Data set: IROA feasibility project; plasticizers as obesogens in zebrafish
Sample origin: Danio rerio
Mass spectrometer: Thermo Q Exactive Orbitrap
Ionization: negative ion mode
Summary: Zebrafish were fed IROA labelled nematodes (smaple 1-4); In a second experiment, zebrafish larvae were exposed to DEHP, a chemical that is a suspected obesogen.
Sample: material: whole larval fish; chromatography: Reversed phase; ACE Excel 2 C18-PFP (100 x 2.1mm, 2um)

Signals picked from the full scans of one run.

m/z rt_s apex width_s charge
317.161 515 2.5e4 5 -
273.098 516 2.3e4 3 -
176.960 516 3.5e4 89 -
271.118 516 2.6e4 3 1
190.928 517 1.2e5 89 -
317.123 517 6.2e4 2 1
304.914 517 6.5e4 88 -
229.107 517 2.8e4 5 -
92.025 518 3.4e4 7 -
361.224 519 5.1e4 2 1
215.092 519 3.2e4 3 -
275.000 519 2.2e4 2 -
198.086 520 8.1e4 2 -
192.067 520 1.5e5 2 1
178.948 521 5.8e4 89 -
213.077 521 2.5e4 2 -
403.163 521 4.7e4 3 1
449.169 522 6.6e4 3 1
241.107 522 5.9e4 3 1
305.124 522 4.3e4 3 1
361.224 523 1.2e5 3 1
228.994 524 3.3e4 24 -
88.003 524 8.1e4 2 -
257.104 524 4.2e4 2 1
217.108 524 4.1e4 3 1
239.092 524 4.0e4 2 1
261.135 524 3.5e4 2 1
293.079 524 2.9e4 2 1
187.097 525 2.3e4 8 -
239.054 525 2.7e4 5 -
127.076 525 2.5e4 5 -
90.998 525 2.2e4 24 -
92.025 525 3.1e4 5 -
285.099 526 7.4e4 2 1
172.069 526 3.3e4 5 -
275.069 526 3.3e4 2 1
317.161 526 2.1e4 3 -
274.070 527 2.3e4 2 -
157.087 527 3.0e4 15 -
347.135 527 2.5e4 2 1
